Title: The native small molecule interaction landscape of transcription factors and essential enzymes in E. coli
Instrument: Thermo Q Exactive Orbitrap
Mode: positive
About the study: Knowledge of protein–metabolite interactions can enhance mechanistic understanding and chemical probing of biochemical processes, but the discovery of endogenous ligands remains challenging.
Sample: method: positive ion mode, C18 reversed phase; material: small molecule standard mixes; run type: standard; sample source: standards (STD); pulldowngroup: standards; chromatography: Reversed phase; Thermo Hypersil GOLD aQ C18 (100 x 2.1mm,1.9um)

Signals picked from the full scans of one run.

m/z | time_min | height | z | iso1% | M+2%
465.357 | 5.83 | 2.8e4 | - | - | -
268.155 | 5.83 | 2.7e4 | - | - | -
355.282 | 5.85 | 2.1e5 | - | - | -
315.253 | 5.85 | 2.0e5 | - | - | -
337.235 | 5.85 | 1.2e5 | - | - | -
381.280 | 5.85 | 1.1e5 | - | - | -
263.237 | 5.85 | 1.0e5 | - | - | -
283.175 | 5.85 | 1.0e5 | - | - | -
311.257 | 5.85 | 1.0e5 | - | - | -
193.084 | 5.85 | 2.7e4 | - | - | -
395.315 | 5.85 | 2.7e4 | - | - | -
151.097 | 5.85 | 2.6e4 | - | - | -
403.233 | 5.85 | 2.5e4 | - | - | -
453.860 | 5.85 | 2.5e4 | - | - | -
213.146 | 5.85 | 2.5e4 | - | - | -
280.264 | 5.86 | 2.1e5 | 1 | 21 | -
702.537 | 5.86 | 1.7e5 | 1 | 52 | -
239.149 | 5.86 | 1.6e5 | - | - | -
237.221 | 5.86 | 1.1e5 | - | - | -
388.231 | 5.86 | 1.0e5 | - | - | -
746.563 | 5.86 | 9.5e4 | 1 | 43 | -
371.228 | 5.86 | 5.9e4 | - | - | -
357.299 | 5.86 | 3.8e4 | - | - | -
377.326 | 5.88 | 1.8e5 | 1 | 21 | -
531.387 | 5.88 | 1.4e5 | 1 | 30 | -
421.352 | 5.88 | 1.3e5 | 1 | 24 | -
575.413 | 5.88 | 9.7e4 | 1 | 38 | -
619.440 | 5.88 | 6.3e4 | - | - | -
339.251 | 5.88 | 5.5e4 | - | - | -
790.589 | 5.88 | 4.6e4 | - | - | -
361.254 | 5.88 | 4.6e4 | - | - | -
219.211 | 5.88 | 3.6e4 | - | - | -
439.264 | 5.88 | 3.5e4 | - | - | -
789.720 | 5.90 | 7.5e4 | - | - | -
465.379 | 5.90 | 7.4e4 | - | - | -
327.202 | 5.90 | 6.8e4 | - | - | -
350.327 | 5.90 | 6.6e4 | - | - | -
253.253 | 5.90 | 5.1e4 | - | - | -
509.405 | 5.90 | 4.5e4 | - | - | -
415.255 | 5.90 | 4.1e4 | - | - | -
553.430 | 5.90 | 3.3e4 | - | - | -
349.273 | 5.90 | 2.8e4 | - | - | -
286.311 | 5.92 | 8.1e4 | - | - | -
333.300 | 5.92 | 5.5e4 | - | - | -
251.237 | 5.92 | 4.7e4 | - | - | -
403.248 | 5.92 | 4.2e4 | - | - | -
389.234 | 5.92 | 3.2e4 | - | - | -
201.073 | 5.92 | 3.0e4 | - | - | -
339.289 | 5.92 | 3.0e4 | - | - | -
382.284 | 5.92 | 2.9e4 | - | - | -
300.290 | 5.93 | 1.9e5 | - | - | -
301.147 | 5.93 | 1.3e5 | - | - | -
315.163 | 5.93 | 1.0e5 | - | - | -
243.232 | 5.93 | 7.0e4 | - | - | -
283.136 | 5.93 | 6.8e4 | - | - | -
259.242 | 5.93 | 4.1e4 | - | - | -
339.179 | 5.95 | 2.8e4 | - | - | -
467.802 | 5.95 | 2.8e4 | - | - | -
211.094 | 5.95 | 2.5e4 | - | - | -
300.061 | 5.97 | 2.2e5 | - | - | -
298.081 | 5.97 | 2.0e5 | - | - | -
225.043 | 5.97 | 1.7e5 | - | - | -
301.058 | 5.97 | 1.5e5 | - | - | -
297.046 | 5.97 | 1.4e5 | - | - | -
241.038 | 5.97 | 1.1e5 | - | - | -
312.290 | 5.97 | 1.0e5 | - | - | -
239.059 | 5.97 | 9.0e4 | - | - | -
227.022 | 5.97 | 8.3e4 | - | - | -
404.159 | 5.97 | 8.1e4 | - | - | -
429.089 | 5.97 | 6.3e4 | - | - | -
295.263 | 5.97 | 5.2e4 | - | - | -
224.063 | 5.97 | 4.9e4 | - | - | -
177.993 | 5.97 | 3.2e4 | - | - | -
433.367 | 5.97 | 2.9e4 | - | - | -
180.102 | 5.97 | 2.8e4 | - | - | -
445.120 | 5.99 | 1.8e5 | 1 | 44 | 20
278.246 | 5.99 | 1.6e5 | - | - | -
310.310 | 5.99 | 8.9e4 | - | - | -
282.050 | 5.99 | 7.1e4 | - | - | -
421.331 | 5.99 | 4.0e4 | - | - | -
377.306 | 5.99 | 3.1e4 | - | - | -
353.341 | 6.01 | 1.9e5 | - | - | -
353.287 | 6.01 | 1.1e5 | - | - | -
375.324 | 6.01 | 5.1e4 | - | - | -
158.964 | 6.01 | 4.4e4 | - | - | -
351.289 | 6.01 | 3.2e4 | - | - | -
347.295 | 6.01 | 3.0e4 | - | - | -
256.300 | 6.02 | 5.8e4 | - | - | -
427.305 | 6.04 | 6.3e4 | - | - | -
421.368 | 6.04 | 3.9e4 | - | - | -
433.331 | 6.06 | 6.1e4 | - | - | -
441.339 | 6.06 | 2.8e4 | - | - | -
381.206 | 6.08 | 1.8e5 | - | - | -
255.211 | 6.08 | 1.5e5 | - | - | -
970.552 | 6.08 | 6.8e4 | - | - | -
405.335 | 6.08 | 6.6e4 | - | - | -
282.222 | 6.08 | 6.1e4 | - | - | -
379.282 | 6.08 | 4.8e4 | - | - | -
415.321 | 6.08 | 4.2e4 | - | - | -
365.304 | 6.08 | 3.0e4 | - | - | -
498.902 | 6.10 | 4.6e4 | - | - | -
287.237 | 6.10 | 4.5e4 | - | - | -
371.315 | 6.10 | 4.2e4 | - | - | -
407.335 | 6.10 | 3.3e4 | - | - | -
679.510 | 6.10 | 3.2e4 | - | - | -
336.326 | 6.10 | 3.2e4 | - | - | -
270.279 | 6.11 | 1.3e5 | - | - | -
716.553 | 6.11 | 1.0e5 | 1 | 38 | -
545.402 | 6.11 | 1.0e5 | - | - | -
242.284 | 6.11 | 7.0e4 | - | - | -
424.310 | 6.11 | 6.8e4 | - | - | -
760.578 | 6.11 | 5.7e4 | - | - | -
305.136 | 6.11 | 3.6e4 | - | - | -
397.222 | 6.11 | 3.4e4 | - | - | -
369.298 | 6.13 | 2.0e5 | 1 | 30 | 84
684.613 | 6.13 | 1.8e5 | 1 | 46 | -
415.236 | 6.13 | 1.5e5 | - | - | -
373.311 | 6.13 | 1.3e5 | - | - | -
529.177 | 6.13 | 1.1e5 | - | - | -
159.699 | 6.13 | 1.0e5 | - | - | -
435.204 | 6.13 | 1.0e5 | - | - | -
393.278 | 6.13 | 9.9e4 | - | - | -
397.273 | 6.13 | 9.9e4 | - | - | -
423.177 | 6.13 | 9.9e4 | - | - | -
435.345 | 6.13 | 9.5e4 | - | - | -
221.226 | 6.13 | 9.1e4 | - | - | -
444.217 | 6.13 | 9.0e4 | - | - | -
388.322 | 6.13 | 8.9e4 | - | - | -
453.191 | 6.13 | 6.9e4 | - | - | -
589.428 | 6.13 | 6.8e4 | - | - | -
271.205 | 6.13 | 6.5e4 | - | - | -
458.232 | 6.13 | 6.2e4 | - | - | -
356.352 | 6.13 | 6.0e4 | - | - | -
356.284 | 6.13 | 5.7e4 | - | - | -
531.134 | 6.13 | 5.1e4 | - | - | -
413.198 | 6.13 | 5.0e4 | - | - | -
273.221 | 6.13 | 4.8e4 | - | - | -
479.394 | 6.13 | 4.8e4 | - | - | -
327.252 | 6.13 | 4.2e4 | - | - | -
572.283 | 6.13 | 4.2e4 | - | - | -
205.195 | 6.13 | 3.2e4 | - | - | -
501.376 | 6.15 | 1.9e5 | 1 | 26 | -
265.253 | 6.15 | 1.9e5 | 1 | 20 | -
672.526 | 6.15 | 1.8e5 | 1 | 43 | -
351.251 | 6.15 | 1.4e5 | - | - | -
378.266 | 6.15 | 1.4e5 | - | - | -
367.226 | 6.15 | 1.3e5 | - | - | -
429.214 | 6.15 | 1.2e5 | - | - | -
423.269 | 6.15 | 9.7e4 | - | - | -
435.368 | 6.15 | 9.6e4 | - | - | -
337.292 | 6.15 | 7.0e4 | - | - | -
369.241 | 6.15 | 5.2e4 | - | - | -
422.273 | 6.15 | 5.1e4 | - | - | -
411.290 | 6.15 | 4.6e4 | - | - | -
367.245 | 6.15 | 4.5e4 | - | - | -
442.301 | 6.15 | 3.7e4 | - | - | -
437.286 | 6.15 | 3.6e4 | - | - | -
383.206 | 6.15 | 3.0e4 | - | - | -
395.295 | 6.16 | 1.8e5 | 1 | 26 | -
391.342 | 6.16 | 1.3e5 | - | - | -
247.242 | 6.16 | 8.5e4 | - | - | -
158.964 | 6.16 | 6.6e4 | - | - | -
423.383 | 6.16 | 6.1e4 | - | - | -
364.342 | 6.16 | 5.3e4 | - | - | -
193.131 | 6.16 | 4.3e4 | - | - | -
160.953 | 6.16 | 3.3e4 | - | - | -
405.298 | 6.16 | 3.3e4 | - | - | -
628.195 | 6.18 | 1.1e5 | - | - | -
303.289 | 6.18 | 8.2e4 | - | - | -
175.148 | 6.18 | 3.9e4 | - | - | -
363.325 | 6.18 | 3.5e4 | - | - | -
283.226 | 6.18 | 3.2e4 | - | - | -
403.282 | 6.20 | 2.1e5 | - | - | -
161.096 | 6.20 | 1.1e5 | - | - | -
267.211 | 6.20 | 8.7e4 | - | - | -
193.159 | 6.20 | 6.8e4 | - | - | -
307.203 | 6.20 | 5.0e4 | - | - | -
333.278 | 6.20 | 3.1e4 | - | - | -
342.291 | 6.21 | 2.0e5 | - | - | -
441.321 | 6.21 | 1.6e5 | - | - | -
289.252 | 6.21 | 3.7e4 | - | - | -
407.351 | 6.21 | 3.4e4 | - | - | -
288.253 | 6.21 | 3.1e4 | - | - | -
344.317 | 6.23 | 7.1e4 | - | - | -
449.361 | 6.27 | 5.1e4 | - | - | -
417.336 | 6.27 | 4.6e4 | - | - | -
604.405 | 6.27 | 3.7e4 | - | - | -
297.279 | 6.28 | 1.3e5 | - | - | -
337.272 | 6.28 | 5.4e4 | - | - | -
347.315 | 6.28 | 5.0e4 | - | - | -
339.288 | 6.28 | 3.7e4 | - | - | -
250.188 | 6.30 | 3.7e4 | - | - | -
285.298 | 6.30 | 3.7e4 | - | - | -
299.295 | 6.30 | 3.0e4 | - | - | -
310.238 | 6.30 | 3.0e4 | - | - | -
368.334 | 6.32 | 1.5e5 | - | - | -
175.112 | 6.32 | 3.1e4 | - | - | -
171.062 | 6.32 | 2.8e4 | - | - | -
414.247 | 6.34 | 6.1e4 | - | - | -
372.347 | 6.35 | 3.2e4 | - | - | -
310.208 | 6.35 | 2.6e4 | - | - | -
299.306 | 6.37 | 1.1e5 | - | - | -
476.322 | 6.37 | 7.2e4 | - | - | -
519.140 | 6.37 | 6.4e4 | - | - | -
481.425 | 6.37 | 4.7e4 | - | - | -
397.222 | 6.37 | 3.3e4 | - | - | -
477.293 | 6.37 | 3.2e4 | - | - | -
192.972 | 6.37 | 3.2e4 | - | - | -
251.164 | 6.37 | 3.1e4 | - | - | -
325.163 | 6.37 | 3.1e4 | - | - | -
708.512 | 6.37 | 2.9e4 | - | - | -
197.081 | 6.37 | 2.8e4 | - | - | -
483.134 | 6.39 | 1.9e5 | 1 | 38 | -
432.332 | 6.39 | 1.8e5 | - | - | -
281.051 | 6.39 | 1.5e5 | - | - | -
367.282 | 6.39 | 1.1e5 | - | - | -
285.206 | 6.39 | 1.0e5 | - | - | -
568.192 | 6.39 | 9.3e4 | - | - | -
239.095 | 6.39 | 7.5e4 | - | - | -
437.288 | 6.39 | 7.2e4 | - | - | -
299.222 | 6.39 | 5.7e4 | - | - | -
443.227 | 6.39 | 5.6e4 | - | - | -
298.082 | 6.39 | 5.2e4 | - | - | -
301.059 | 6.39 | 4.9e4 | - | - | -
299.079 | 6.39 | 4.1e4 | - | - | -
327.308 | 6.39 | 3.7e4 | - | - | -
239.163 | 6.39 | 3.6e4 | - | - | -
211.206 | 6.39 | 3.2e4 | - | - | -
155.107 | 6.39 | 3.1e4 | - | - | -
439.341 | 6.39 | 3.0e4 | - | - | -
425.345 | 6.39 | 2.8e4 | - | - | -
384.347 | 6.41 | 1.5e5 | - | - | -
489.313 | 6.41 | 7.3e4 | - | - | -
321.316 | 6.41 | 6.9e4 | - | - | -
297.046 | 6.41 | 5.7e4 | - | - | -
300.290 | 6.41 | 4.5e4 | - | - | -
358.322 | 6.41 | 4.2e4 | - | - | -
160.990 | 6.41 | 4.0e4 | - | - | -
177.127 | 6.41 | 2.9e4 | - | - | -
383.296 | 6.42 | 6.8e4 | - | - | -
328.321 | 6.44 | 6.8e4 | - | - | -
467.875 | 6.44 | 2.9e4 | - | - | -
369.336 | 6.46 | 5.3e4 | - | - | -
323.220 | 6.46 | 4.2e4 | - | - | -
411.307 | 6.46 | 3.3e4 | - | - | -
309.151 | 6.48 | 1.4e5 | - | - | -
327.182 | 6.48 | 1.2e5 | - | - | -
379.154 | 6.48 | 1.2e5 | - | - | -
309.171 | 6.48 | 1.2e5 | - | - | -
315.163 | 6.48 | 1.2e5 | - | - | -
301.211 | 6.48 | 1.1e5 | - | - | -
389.181 | 6.48 | 1.0e5 | - | - | -
313.205 | 6.48 | 1.0e5 | - | - | -
347.188 | 6.48 | 9.1e4 | - | - | -
453.337 | 6.48 | 8.5e4 | - | - | -
374.211 | 6.48 | 8.4e4 | - | - | -
341.198 | 6.48 | 8.0e4 | - | - | -
439.321 | 6.48 | 8.0e4 | - | - | -
310.169 | 6.48 | 7.3e4 | - | - | -
416.224 | 6.48 | 7.0e4 | - | - | -
338.190 | 6.48 | 5.4e4 | - | - | -
328.180 | 6.48 | 5.3e4 | - | - | -
347.143 | 6.48 | 4.5e4 | - | - | -
357.173 | 6.48 | 3.9e4 | - | - | -
379.319 | 6.48 | 3.5e4 | - | - | -
395.314 | 6.48 | 3.3e4 | - | - | -
409.311 | 6.49 | 1.5e5 | - | - | -
702.214 | 6.49 | 9.8e4 | - | - | -
293.245 | 6.49 | 8.3e4 | - | - | -
226.180 | 6.49 | 4.2e4 | - | - | -
455.335 | 6.51 | 5.7e4 | - | - | -
425.324 | 6.51 | 3.7e4 | - | - | -
366.288 | 6.53 | 1.9e5 | - | - | -
363.308 | 6.53 | 1.8e5 | - | - | -
527.285 | 6.53 | 1.4e5 | - | - | -
300.069 | 6.53 | 1.2e5 | - | - | -
559.287 | 6.53 | 1.0e5 | - | - | -
383.228 | 6.53 | 1.0e5 | - | - | -
243.211 | 6.53 | 1.0e5 | - | - | -
572.283 | 6.53 | 7.5e4 | - | - | -
539.290 | 6.53 | 7.0e4 | - | - | -
186.149 | 6.53 | 3.5e4 | - | - | -
279.194 | 6.53 | 3.3e4 | - | - | -
395.388 | 6.54 | 1.8e5 | 1 | 28 | -
562.164 | 6.54 | 1.7e5 | - | - | -
359.334 | 6.54 | 1.6e5 | - | - | -
423.296 | 6.54 | 5.5e4 | - | - | -
660.311 | 6.54 | 4.3e4 | - | - | -
443.299 | 6.54 | 4.1e4 | - | - | -
310.208 | 6.54 | 3.2e4 | - | - | -
356.306 | 6.56 | 1.2e5 | - | - | -
477.392 | 6.56 | 1.0e5 | - | - | -
382.321 | 6.56 | 9.9e4 | - | - | -
374.362 | 6.56 | 6.8e4 | - | - | -
431.262 | 6.56 | 5.1e4 | - | - | -
433.316 | 6.56 | 4.1e4 | - | - | -
337.182 | 6.58 | 2.0e5 | - | - | -
355.192 | 6.58 | 9.9e4 | - | - | -
293.283 | 6.58 | 5.3e4 | - | - | -
463.414 | 6.58 | 4.3e4 | - | - | -
483.440 | 6.58 | 4.1e4 | - | - | -
337.309 | 6.58 | 3.9e4 | - | - | -
379.282 | 6.59 | 1.2e5 | - | - | -
176.848 | 6.59 | 1.1e5 | - | - | -
467.277 | 6.59 | 8.9e4 | - | - | -
335.256 | 6.59 | 5.8e4 | - | - | -
311.147 | 6.59 | 3.8e4 | - | - | -
247.169 | 6.59 | 3.8e4 | - | - | -
421.309 | 6.61 | 1.9e5 | - | - | -
406.297 | 6.61 | 1.9e5 | - | - | -
249.257 | 6.61 | 1.7e5 | - | - | -
669.474 | 6.61 | 1.7e5 | 1 | 41 | -
425.304 | 6.61 | 1.5e5 | 1 | 46 | -
416.353 | 6.61 | 1.1e5 | - | - | -
472.248 | 6.61 | 9.8e4 | - | - | -
726.660 | 6.61 | 9.3e4 | - | - | -
486.263 | 6.61 | 9.0e4 | - | - | -
501.347 | 6.61 | 8.8e4 | - | - | -
440.322 | 6.61 | 8.4e4 | - | - | -
445.278 | 6.61 | 7.5e4 | - | - | -
397.271 | 6.61 | 6.6e4 | - | - | -
559.164 | 6.61 | 6.5e4 | - | - | -
393.317 | 6.61 | 4.6e4 | - | - | -
471.194 | 6.61 | 4.5e4 | - | - | -
674.287 | 6.63 | 1.8e5 | - | - | -
457.243 | 6.63 | 1.7e5 | - | - | -
357.318 | 6.63 | 1.7e5 | - | - | -
443.267 | 6.63 | 1.5e5 | - | - | -
717.600 | 6.63 | 1.2e5 | - | - | -
298.310 | 6.63 | 1.1e5 | - | - | -
463.235 | 6.63 | 1.0e5 | - | - | -
458.244 | 6.63 | 9.5e4 | - | - | -
740.675 | 6.63 | 8.9e4 | 1 | 59 | -
481.222 | 6.63 | 8.7e4 | - | - | -
465.430 | 6.63 | 8.2e4 | - | - | -
415.258 | 6.63 | 7.7e4 | - | - | -
431.337 | 6.63 | 7.6e4 | - | - | -
387.328 | 6.63 | 6.4e4 | - | - | -
395.277 | 6.63 | 5.5e4 | - | - | -
323.293 | 6.63 | 4.8e4 | - | - | -
321.278 | 6.63 | 4.7e4 | - | - | -
364.311 | 6.63 | 4.5e4 | - | - | -
357.208 | 6.63 | 4.5e4 | - | - | -
160.953 | 6.63 | 4.4e4 | - | - | -
399.327 | 6.64 | 9.1e4 | - | - | -
425.343 | 6.64 | 4.9e4 | - | - | -
309.278 | 6.64 | 4.9e4 | - | - | -
465.342 | 6.64 | 4.4e4 | - | - | -
441.339 | 6.64 | 4.3e4 | - | - | -
437.312 | 6.66 | 1.5e5 | - | - | -
418.174 | 6.66 | 1.2e5 | - | - | -
423.130 | 6.66 | 6.7e4 | - | - | -
443.354 | 6.66 | 5.8e4 | - | - | -
456.346 | 6.67 | 1.7e5 | - | - | -
451.327 | 6.67 | 1.6e5 | - | - | -
292.173 | 6.67 | 1.1e5 | - | - | -
267.210 | 6.67 | 7.6e4 | - | - | -
406.218 | 6.67 | 6.5e4 | - | - | -
397.291 | 6.67 | 6.0e4 | - | - | -
481.179 | 6.67 | 4.7e4 | - | - | -
223.133 | 6.67 | 4.3e4 | - | - | -
411.307 | 6.67 | 4.0e4 | - | - | -
379.319 | 6.67 | 4.0e4 | - | - | -
268.218 | 6.69 | 2.2e5 | - | - | -
181.049 | 6.69 | 2.0e5 | - | - | -
150.026 | 6.69 | 2.0e5 | - | - | -
572.282 | 6.69 | 1.9e5 | - | - | -
578.270 | 6.69 | 1.9e5 | - | - | -
261.148 | 6.69 | 1.5e5 | - | - | -
532.212 | 6.69 | 1.4e5 | - | - | -
559.285 | 6.69 | 1.4e5 | - | - | -
243.210 | 6.69 | 1.4e5 | - | - | -
518.233 | 6.69 | 1.3e5 | 1 | 41 | -
464.373 | 6.69 | 1.3e5 | 1 | 42 | -
429.238 | 6.69 | 1.0e5 | - | - | -
449.336 | 6.69 | 8.3e4 | - | - | -
570.267 | 6.69 | 8.1e4 | - | - | -
457.370 | 6.69 | 4.9e4 | - | - | -
423.327 | 6.71 | 1.8e5 | 1 | 33 | -
417.322 | 6.71 | 1.1e5 | - | - | -
642.210 | 6.71 | 7.5e4 | - | - | -
311.257 | 6.71 | 4.2e4 | - | - | -
177.091 | 6.71 | 4.1e4 | - | - | -
309.326 | 6.72 | 5.5e4 | - | - | -
155.107 | 6.72 | 3.6e4 | - | - | -
445.120 | 6.74 | 1.6e5 | 1 | 38 | -
259.190 | 6.74 | 1.3e5 | - | - | -
455.355 | 6.74 | 7.8e4 | - | - | -
429.088 | 6.74 | 6.4e4 | - | - | -
445.243 | 6.74 | 5.6e4 | - | - | -
389.325 | 6.74 | 4.6e4 | - | - | -
241.180 | 6.74 | 4.2e4 | - | - | -
309.131 | 6.74 | 3.8e4 | - | - | -
314.341 | 6.76 | 6.3e4 | - | - | -
339.326 | 6.76 | 5.4e4 | - | - | -
513.233 | 6.76 | 4.5e4 | - | - | -
407.313 | 6.77 | 7.5e4 | - | - | -
321.315 | 6.77 | 4.0e4 | - | - | -
688.498 | 6.79 | 8.7e4 | - | - | -
693.455 | 6.79 | 8.2e4 | - | - | -
